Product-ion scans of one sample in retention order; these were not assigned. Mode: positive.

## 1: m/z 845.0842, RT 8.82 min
117.0972	54
125.0744	42
175.1331	113
234.0906	44
337.1089	128
365.1332	425
366.1375	66
366.1687	70
808.0143	74
840.7991	46
841.5729	147
841.9139	62
842.0901	93
842.2591	62
842.5938	98
843.1244	71
843.5558	133
845.0936	999

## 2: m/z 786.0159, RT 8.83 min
87.0439	89
115.0742	36
117.0877	30
184.0781	30
203.1268	36
229.1333	40
233.1864	40
258.1787	33
261.1678	54
284.8291	32
762.5014	33
782.5669	42
783.0389	287
783.1946	31
783.5433	287
783.6078	42
784.0381	286
786.0129	999

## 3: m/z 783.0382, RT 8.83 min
81.0306	847
87.0434	520
99.0866	312
145.0893	326
155.1248	271
203.1296	375
211.0989	368
233.1738	229
315.0962	305
336.0977	291
337.1105	999
411.2727	257
687.5707	264
719.4727	361
762.5135	639
763.0094	569
780.5286	291
783.0352	832

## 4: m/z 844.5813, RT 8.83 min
115.0763	43
233.1758	78
244.1296	41
244.1668	61
274.1892	41
337.1034	135
365.1350	215
389.2711	40
840.8946	67
841.0845	79
841.2347	70
841.5653	124
841.6467	49
841.8881	43
842.0956	147
842.2444	93
842.5876	120
844.5815	999

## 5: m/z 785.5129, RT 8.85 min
81.0305	22
87.0440	140
175.1342	24
185.1126	23
186.1231	25
200.1243	25
203.1289	57
229.1385	23
337.1045	23
365.1297	30
762.5138	75
763.0104	47
763.5200	28
781.5623	47
782.4813	25
783.0337	331
783.5378	333
785.5130	999

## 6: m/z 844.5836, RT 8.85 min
117.0909	41
131.0346	29
215.1469	23
233.1723	26
331.2351	29
343.2184	28
365.1473	41
447.2753	24
509.8159	26
588.9590	25
840.8943	58
841.2405	58
841.5850	37
841.8972	49
842.0936	122
842.3298	32
842.5987	168
844.5813	999

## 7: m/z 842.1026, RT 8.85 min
81.0321	210
117.0953	170
175.1252	156
186.1208	196
291.2214	156
316.7201	123
337.1029	500
338.1057	276
365.1292	486
511.4046	127
756.9948	323
835.4840	140
838.7125	143
839.2092	130
839.5663	156
839.6229	163
840.5587	143
842.1049	999

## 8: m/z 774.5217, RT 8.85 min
81.0304	202
87.0443	999
88.0477	132
140.9593	80
145.0889	98
184.0695	74
200.1214	176
203.1259	298
229.1446	164
233.1726	160
258.1574	122
261.1694	80
337.1088	92
341.2032	90
383.3189	84
457.2990	110
770.5008	124
771.5159	124

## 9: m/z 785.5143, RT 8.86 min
87.0437	161
115.0728	23
117.0922	18
157.1273	17
175.1380	16
203.1275	22
229.1502	28
258.1639	30
261.1649	24
287.1808	28
337.1025	24
417.2450	25
762.5154	47
763.0082	54
763.5108	29
783.0350	312
783.5366	299
785.5149	999

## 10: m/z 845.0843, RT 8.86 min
117.0907	51
175.1348	30
186.1254	35
233.1774	21
337.0999	29
505.3371	18
563.3793	39
679.4487	28
834.0763	18
841.2247	39
841.5823	46
841.8672	21
842.1058	208
842.2488	27
842.6109	152
843.1072	73
843.5307	38
845.0848	999

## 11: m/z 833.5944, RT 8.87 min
81.0323	286
99.0787	225
101.0975	162
115.0737	139
117.0907	999
175.1309	482
186.1247	335
215.1416	329
233.1752	575
244.1680	552
273.1877	445
291.2146	185
302.2083	188
313.1954	136
337.1042	243
360.2526	202
360.7499	159
737.4958	214

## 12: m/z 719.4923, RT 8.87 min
81.0307	129
87.0387	36
117.0900	63
159.1336	54
175.1360	49
229.1340	58
233.1746	85
244.1689	40
247.8232	38
331.2131	59
487.3175	37
656.4493	38
690.7736	37
698.4452	48
708.4838	42
717.0214	240
717.5262	148
719.4934	999

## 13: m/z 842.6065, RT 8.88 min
81.0316	125
117.0905	355
175.1337	318
215.1422	155
233.1735	133
291.2150	111
337.1030	389
365.1258	157
371.2387	137
447.2988	129
563.3748	169
564.3819	131
680.4714	149
737.5054	151
756.5056	109
796.5321	123
839.6226	167
842.6060	999

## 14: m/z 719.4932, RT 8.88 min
81.0307	36
99.0773	50
146.1117	29
157.1142	38
159.1173	30
175.1363	77
206.1445	29
233.1738	31
282.2818	33
293.6929	29
349.2805	31
402.8623	31
639.8734	31
714.5407	31
716.8992	31
717.0165	163
717.5194	102
719.4922	999

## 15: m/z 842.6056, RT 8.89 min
117.0904	451
135.1028	134
175.1296	170
244.1650	132
337.1053	233
365.1338	157
447.2897	118
505.3369	204
563.3748	225
621.4027	115
679.4617	162
680.4660	122
833.5953	107
834.0755	107
839.6299	227
840.5585	113
841.0861	172
842.6068	999

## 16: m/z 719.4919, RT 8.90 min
81.0314	49
87.0462	62
99.0783	90
157.1227	137
200.1204	41
204.1547	46
233.1799	56
249.1583	53
264.1814	73
291.2207	50
366.1432	47
429.3096	48
708.4936	42
715.4955	51
717.0189	326
717.5145	230
717.6821	45
719.4893	999

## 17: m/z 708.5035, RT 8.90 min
81.0303	177
87.0453	68
99.0819	109
157.1199	151
177.1226	149
206.1389	304
235.1608	280
264.1845	69
365.1338	999
366.1408	199
451.9536	65
487.3229	77
704.4642	94
704.9766	107
705.4670	230
706.4352	68
706.8101	122
706.9779	68

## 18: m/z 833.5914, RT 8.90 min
81.0303	151
87.0426	198
115.0747	203
117.0906	999
175.1330	731
186.1234	392
215.1458	410
233.1743	375
244.1678	423
273.1889	431
291.2154	185
302.2068	182
302.7122	141
313.1979	161
331.2308	246
447.2990	140
505.3356	155
621.4228	145

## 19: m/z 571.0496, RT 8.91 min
87.0415	55
117.0885	51
153.1325	41
175.1359	46
186.1267	81
227.1435	40
233.1723	74
244.1634	53
267.1793	57
282.2841	35
284.2854	100
300.2882	63
301.3077	37
311.3110	57
505.3372	46
567.0606	37
568.5920	50
571.0547	999

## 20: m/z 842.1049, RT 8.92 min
87.0458	100
99.0814	170
117.0890	322
175.1314	242
244.1667	125
331.2301	109
337.1033	133
389.2510	135
505.3303	105
621.4209	151
679.4592	135
795.5457	109
833.5987	104
834.1096	106
839.6066	103
839.6332	117
840.1233	108
842.1017	999

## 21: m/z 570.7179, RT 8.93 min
87.0443	82
135.1227	35
175.1345	70
215.1476	52
247.8340	87
282.2782	56
283.2820	139
284.2879	69
299.3032	51
310.3121	37
312.3186	54
313.0297	44
329.3441	53
351.7226	44
563.3704	62
567.5699	151
568.5762	71
570.7169	999

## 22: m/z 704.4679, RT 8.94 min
81.1045	34
99.0674	46
99.0819	112
117.0896	54
140.0726	35
157.1193	117
206.1417	104
233.1697	42
264.1837	81
273.1967	45
316.2036	35
365.1370	637
366.1314	107
371.2455	45
681.4757	54
701.9899	234
702.4913	133
704.4717	999

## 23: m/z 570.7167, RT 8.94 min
81.0239	78
99.0779	63
117.0906	93
124.0834	52
282.2959	104
283.2824	228
284.2848	158
300.3094	72
310.3097	64
310.3421	52
311.3144	214
312.3153	170
328.3371	91
445.2724	54
487.3190	74
567.5657	290
568.5739	90
570.7159	999

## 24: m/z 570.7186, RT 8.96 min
175.1308	67
228.8201	71
244.1636	75
281.2964	83
282.2827	371
283.2814	195
284.2864	80
301.3071	70
309.3299	64
310.3147	73
311.3152	231
312.3165	213
328.3452	75
447.2847	68
567.5726	243
567.7773	64
568.5765	191
570.7159	999

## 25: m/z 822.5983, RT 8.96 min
87.0453	217
101.0949	227
108.0852	314
115.0762	239
117.0905	999
137.1055	215
157.1212	241
166.1288	310
175.1340	896
204.1551	320
233.1738	851
262.1954	255
291.2164	219
320.2403	152
349.2740	174
407.3045	142
764.1789	170
820.5869	233

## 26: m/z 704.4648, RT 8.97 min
81.0288	96
81.0684	101
101.0934	91
108.0859	54
157.1234	99
177.1158	71
264.1775	63
322.2239	89
322.7262	58
365.1351	665
366.1367	231
427.2921	83
527.6745	69
681.9747	81
695.4886	59
701.9868	400
702.4901	134
704.4712	999

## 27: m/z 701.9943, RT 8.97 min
117.0869	563
235.1715	261
337.1100	436
365.1344	831
366.1325	235
422.2846	201
446.1409	235
682.4417	241
691.5677	221
698.3960	369
698.4448	784
698.9228	670
698.9604	999
699.4124	302
699.4713	892
699.9702	396
700.4675	496
701.9928	871

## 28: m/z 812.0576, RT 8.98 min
87.0441	950
101.0997	463
215.1431	483
233.1758	272
293.2033	179
337.1007	382
389.2378	203
400.2715	187
524.3314	195
587.5499	276
737.4894	207
791.5199	235
792.5439	256
808.0552	203
809.5472	260
809.5956	284
810.0784	345
812.0599	999

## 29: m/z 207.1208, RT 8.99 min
83.0483	23
83.0609	89
124.0914	90
125.0666	36
148.0874	96
165.1144	562
166.0970	151
207.1243	999

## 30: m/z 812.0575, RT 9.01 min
81.0302	116
87.0444	894
117.0901	121
175.1326	251
203.1292	116
258.1644	137
273.1745	123
319.2040	123
337.1074	116
380.2477	170
447.2957	121
525.3519	119
675.4709	114
791.5302	361
792.0301	403
793.5320	128
809.5783	147
812.0559	999

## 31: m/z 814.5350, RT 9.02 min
87.0436	177
175.1347	35
200.1199	31
229.1404	38
337.1029	27
567.3661	19
763.0067	25
768.5223	29
791.5382	79
792.0237	41
792.5354	23
793.0337	19
811.6344	23
812.0585	239
812.5623	279
812.8574	19
812.9496	24
814.5359	999

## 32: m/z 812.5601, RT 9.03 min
87.0434	786
115.0740	131
175.1329	147
229.1376	221
233.1758	196
287.1849	114
337.1134	135
389.2489	141
533.3219	131
768.5314	110
778.5223	131
791.5319	274
792.0329	508
792.5330	232
809.5839	282
810.0991	238
810.5820	213
812.5590	999

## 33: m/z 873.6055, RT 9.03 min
87.0423	59
117.0895	66
157.1249	55
273.1878	59
338.1088	51
349.2503	53
445.2008	70
460.2190	55
533.2524	217
534.2592	150
592.2693	102
592.4462	71
593.2733	364
594.2772	194
785.5347	58
871.1295	305
871.5742	704
873.6039	999

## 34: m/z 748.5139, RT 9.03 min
81.0304	81
87.0453	85
99.0816	133
137.1072	187
157.1212	124
175.1326	212
184.0725	76
235.1604	87
273.1794	69
287.1809	72
445.2874	95
744.8439	170
745.1754	210
745.5053	128
746.0568	206
746.5312	133
746.5858	101
748.5139	999

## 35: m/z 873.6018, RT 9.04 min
115.0721	36
117.0908	103
175.1344	32
233.1777	68
244.1684	32
305.8701	37
331.2309	34
337.1051	71
519.2323	38
533.2557	192
534.2543	54
592.2732	50
593.2751	252
594.2793	84
870.5772	55
871.1312	174
871.5730	384
873.6049	999

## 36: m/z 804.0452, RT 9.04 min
87.0436	999
115.0742	87
117.0904	331
137.1000	73
145.0851	110
166.1285	88
175.1322	215
200.1205	331
203.1254	330
229.1432	124
233.1765	166
258.1654	98
287.1805	74
287.6843	104
316.2039	90
417.2489	85
511.9917	93
800.8884	81

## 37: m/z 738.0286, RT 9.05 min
87.0432	123
99.0790	218
108.0855	172
117.0892	364
137.1053	258
157.1231	300
175.1259	223
177.1230	140
206.1392	132
215.1600	152
233.1774	275
235.1617	260
264.1838	169
733.9964	132
734.5027	203
735.4513	999
736.4514	392
736.4949	195

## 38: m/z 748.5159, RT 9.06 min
81.0327	114
87.0434	54
101.0970	110
115.0748	87
117.0897	128
157.1246	73
175.1335	167
195.1515	94
203.1299	93
215.1525	67
244.1666	69
331.2261	54
447.3092	68
745.1735	61
745.5145	56
746.0309	172
746.5353	237
748.5145	999

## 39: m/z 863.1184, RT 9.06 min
87.0446	163
101.0975	170
117.0904	999
166.1298	119
175.1322	521
186.1286	131
215.1468	402
233.1725	414
244.1696	228
291.2199	161
302.2086	180
313.2038	141
331.2280	208
389.2641	123
487.3186	123
505.3210	121
563.3816	139
680.4587	129

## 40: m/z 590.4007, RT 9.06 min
587.5480	999
588.5512	473
590.3976	224

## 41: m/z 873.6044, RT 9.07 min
99.0811	31
117.0907	29
175.1362	32
233.1747	33
447.2991	21
459.2186	22
460.2249	30
505.2275	23
533.2578	100
592.2707	83
593.2785	153
594.2784	75
786.0089	23
870.5732	34
871.1274	230
871.5754	358
871.6305	231
873.6046	999

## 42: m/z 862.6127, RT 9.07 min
81.0312	199
115.0756	285
117.0904	999
118.0950	346
173.1129	192
175.1333	527
186.1253	449
215.1451	593
233.1734	477
244.1675	634
273.1855	275
302.2054	206
331.2241	251
337.1029	218
447.2881	230
561.3572	199
621.4188	218
853.5921	204

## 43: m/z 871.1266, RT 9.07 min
117.0925	109
175.1292	256
389.2512	194
445.2801	82
459.2257	119
519.2458	84
533.2570	561
534.2546	238
592.2702	227
593.2736	999
594.2808	217
595.2712	76
621.4205	115
737.5011	77
785.5154	77
853.5873	79
869.1487	84
871.1278	427

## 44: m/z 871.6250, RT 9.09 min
99.0783	122
117.0896	193
215.1459	164
233.1808	158
291.2193	128
459.2086	200
460.2294	164
461.2427	144
505.2225	252
520.2346	126
533.2532	806
534.2608	266
592.2731	326
593.2762	999
594.2712	371
679.4551	122
868.6700	128
870.1114	182

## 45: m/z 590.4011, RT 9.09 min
117.0908	70
310.3063	65
587.5488	999
588.3824	45
588.5510	394
590.4009	679

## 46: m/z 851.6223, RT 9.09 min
87.0421	250
108.0854	116
115.0747	221
117.0895	728
157.1189	130
159.1373	132
175.1327	999
191.1445	105
204.1534	114
233.1759	742
291.2182	476
291.7144	123
337.1032	203
349.2617	209
425.3131	107
599.4349	100
805.5181	102
806.5535	127

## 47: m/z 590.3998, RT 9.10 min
81.0325	50
117.0937	59
157.0988	52
175.1307	47
273.1853	44
311.3175	42
587.5518	999
588.3845	79
588.5530	501
588.7337	42
590.4023	778

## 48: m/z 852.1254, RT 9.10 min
87.0333	101
87.0457	115
99.0806	138
108.0848	231
115.0746	212
117.0897	706
157.1205	225
166.1255	247
175.1308	999
204.1525	323
233.1762	830
262.1989	383
291.2146	198
292.2293	136
349.2601	187
407.3092	128
805.5369	128
808.0064	169

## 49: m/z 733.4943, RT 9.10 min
99.0797	111
115.0731	87
157.1193	124
215.1659	58
233.0823	54
233.1734	81
235.1596	100
293.7034	54
389.2431	47
711.0114	56
711.4913	91
730.0165	55
730.4943	48
731.0136	210
731.5110	168
731.5616	92
731.8334	48
733.4942	999

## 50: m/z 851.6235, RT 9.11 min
99.0803	189
101.0958	210
115.0753	186
117.0904	999
137.1043	77
157.1211	166
159.1366	92
175.1314	648
195.1456	104
204.1527	210
233.1761	413
262.1951	193
291.2175	353
320.7370	73
337.1094	97
436.3353	103
808.0191	80
849.0486	71

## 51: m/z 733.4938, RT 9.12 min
99.0800	68
117.0905	75
157.1202	104
175.1338	120
206.1387	63
215.1574	79
233.1716	64
261.1667	63
293.2094	55
353.2259	45
524.3579	47
528.7085	68
681.4694	51
710.9810	69
731.0151	270
731.4479	61
731.5183	192
733.4941	999

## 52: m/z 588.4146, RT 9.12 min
81.0296	530
157.1063	958
159.8854	398
175.1327	398
186.1210	999
215.1449	500
233.1819	765
244.1720	530
248.1681	693
302.2115	408
313.1914	367
327.3293	387
441.2898	377
447.2924	540
467.2892	387
546.8872	643
563.3816	408
585.4473	367

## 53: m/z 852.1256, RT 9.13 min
87.0424	210
101.0956	331
108.0866	162
115.0759	298
117.0898	886
137.1080	162
157.1243	122
166.1275	150
175.1323	999
195.1479	175
204.1535	242
233.1758	771
234.1754	120
262.1951	244
291.2137	282
349.2608	146
581.4230	109
807.9972	130

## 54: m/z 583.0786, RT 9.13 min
81.0302	539
99.0812	482
117.0919	884
157.1033	431
175.1326	775
215.0750	276
215.1480	293
244.1645	344
247.8338	517
248.1617	327
282.2805	396
299.3057	281
360.7580	304
389.2479	562
409.7741	270
447.2939	999
467.3032	276
564.3787	321

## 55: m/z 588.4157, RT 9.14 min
81.0312	925
174.0765	567
175.1362	850
185.1168	522
186.1231	701
243.1563	552
244.1741	641
273.1678	686
302.2102	656
303.7253	492
389.2472	999
409.2610	716
429.2721	522
497.3567	597
505.3372	985
580.7393	641
583.6038	522

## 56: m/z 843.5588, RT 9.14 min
87.0422	219
117.0895	57
200.1274	34
229.1460	36
273.1882	43
337.1113	58
338.1131	39
445.2737	35
757.5275	32
820.5536	49
840.2562	69
840.5889	42
840.8906	48
841.0789	246
841.2339	106
841.5827	316
841.9166	96
843.5600	999

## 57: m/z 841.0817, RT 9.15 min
87.0434	999
261.1706	508
313.2063	366
316.2148	491
337.1015	838
365.1411	384
417.2444	401
533.3414	392
756.5011	392
792.0357	562
797.5623	384
798.5837	464
820.5673	883
821.0569	678
821.5684	500
838.5884	714
839.0831	446
839.1145	616

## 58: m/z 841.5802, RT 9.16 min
81.0296	149
87.0437	721
203.1320	259
261.1688	154
337.1014	397
338.1091	157
343.2212	135
515.3187	182
554.3829	121
820.5538	350
821.0482	542
821.5662	344
823.0098	124
838.6199	421
839.1104	259
839.6027	138
839.9213	171
841.5854	999

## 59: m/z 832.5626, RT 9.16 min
87.0438	999
99.0791	114
117.0924	86
186.1248	89
200.1213	277
203.1269	213
206.8132	102
215.1492	94
229.1461	218
233.1772	204
261.1746	88
287.1843	185
337.1057	75
342.1894	80
665.5414	88
666.5521	155
829.6055	89
830.5891	80

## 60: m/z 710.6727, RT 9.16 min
195.0791	78
245.2277	120
252.2778	120
262.2523	306
280.2620	405
299.2772	118
337.1046	101
361.2693	93
365.1327	999
366.1429	298
367.1404	163
394.4014	101
454.4207	91
674.6454	152
692.6660	272
693.6548	211
695.6612	82
710.6649	680

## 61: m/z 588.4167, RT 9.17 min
99.0811	404
101.0957	397
118.0920	267
186.1053	442
199.1288	336
205.0882	297
247.8315	999
248.1676	305
305.8664	366
310.3103	259
351.2276	259
365.1352	374
389.2530	496
447.2658	343
447.2961	404
503.2326	259
564.3705	252
567.4440	336

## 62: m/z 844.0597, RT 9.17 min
87.0438	149
117.0922	27
200.1189	28
203.1271	31
338.1060	19
603.4088	21
799.0486	20
820.5525	106
821.0501	72
821.5610	35
840.8909	43
841.0751	223
841.2450	21
841.5804	289
841.9271	63
842.0763	190
842.2548	31
844.0583	999

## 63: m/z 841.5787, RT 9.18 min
87.0435	529
97.0680	80
117.0930	169
175.1312	97
203.1279	109
313.1938	82
337.1050	250
357.1803	85
515.3228	100
747.5087	97
791.5331	88
820.5405	308
821.0600	492
821.5530	119
822.0531	100
839.0814	92
839.6007	133
841.5792	999

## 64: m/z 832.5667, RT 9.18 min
81.0312	283
87.0426	999
101.0977	157
115.0765	109
117.0886	148
145.0822	118
200.1202	190
203.1300	449
233.1755	250
258.1630	275
261.1707	113
287.1883	115
287.6885	137
337.1021	148
363.9234	109
649.4141	98
665.5433	155
666.5372	117

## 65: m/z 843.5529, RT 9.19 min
87.0431	142
88.0455	21
99.0829	20
115.0746	23
203.1274	43
229.1454	22
337.1015	59
338.1086	22
791.5410	18
820.5539	43
821.0612	61
821.5541	20
839.5872	28
841.0809	284
841.2318	30
841.5829	232
841.9130	72
843.5556	999

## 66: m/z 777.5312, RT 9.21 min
99.0796	86
117.0889	62
157.1205	88
175.1328	69
233.1703	111
235.1500	66
244.1635	62
305.8840	73
371.2412	62
438.2932	77
481.3038	88
564.8958	60
691.4856	60
773.8462	60
775.0518	241
775.3335	60
775.5891	84
777.5374	999

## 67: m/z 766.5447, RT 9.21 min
99.0799	135
101.0932	88
117.0886	86
157.1215	189
175.1338	129
186.1220	72
233.1740	92
319.7403	63
349.2680	66
438.2928	61
762.5207	78
763.0085	194
763.2036	115
763.5181	184
763.8354	192
764.1894	999
764.5221	981
764.8639	797

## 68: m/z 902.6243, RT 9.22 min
87.0442	96
117.0929	108
190.8766	59
224.1740	58
244.1641	91
275.2806	59
291.2173	70
313.1926	66
337.1068	67
732.6568	149
733.6533	84
737.4990	67
899.6212	93
900.1435	259
900.3161	78
900.6360	84
900.6814	101
902.6275	999

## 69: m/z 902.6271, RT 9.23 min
87.0824	47
117.0935	55
215.1613	55
244.1577	64
445.2799	46
587.5436	71
732.6465	109
733.6383	97
734.0109	47
898.6541	48
899.1235	95
899.2846	82
899.6451	152
900.1128	139
900.1565	224
900.2998	46
900.6713	292
902.6215	999

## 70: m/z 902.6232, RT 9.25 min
117.0899	105
175.1393	46
233.1753	39
366.1376	53
505.3602	39
732.6404	42
733.6473	77
786.0427	30
815.0395	34
815.5551	34
853.5853	39
898.6575	41
899.2689	41
899.6585	74
900.1481	199
900.5754	52
900.6476	127
902.6228	999

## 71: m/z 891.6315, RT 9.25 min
87.0420	379
101.0939	160
117.0910	999
175.1338	633
215.1441	545
233.1754	842
244.1646	276
251.1906	163
255.1582	238
270.7113	182
273.1853	244
291.2102	229
302.2107	492
389.2524	172
447.3101	163
539.2618	204
622.4349	157
889.6629	545

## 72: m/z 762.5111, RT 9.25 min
87.0429	97
99.0810	147
101.0680	111
117.0920	360
135.1184	69
157.1235	254
175.1332	127
186.1228	127
206.1364	95
215.1473	109
267.1769	107
273.1778	73
583.8847	78
679.4549	74
737.5138	119
760.0384	146
760.5292	192
762.5115	999

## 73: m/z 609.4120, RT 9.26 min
81.0294	94
87.0426	62
117.0882	150
175.1349	54
186.1192	54
211.0352	62
215.1377	80
244.1690	70
247.8315	77
248.1635	54
291.2203	64
306.2130	62
313.2030	44
539.3068	45
547.0560	50
594.6811	47
606.5991	45
609.4122	999

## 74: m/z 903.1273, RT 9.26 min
87.0434	20
117.0898	31
159.1377	22
175.1340	24
313.1991	22
389.2512	23
563.3878	20
679.4508	20
732.6534	31
815.5693	29
853.5850	20
899.2728	20
899.6134	41
900.1507	183
900.6465	162
901.1477	88
901.6223	114
903.1274	999

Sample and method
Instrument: maXis
Study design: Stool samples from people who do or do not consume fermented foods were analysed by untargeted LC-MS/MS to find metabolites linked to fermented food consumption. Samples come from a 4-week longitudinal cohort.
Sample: run type: blank
Data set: Danone fermentation study
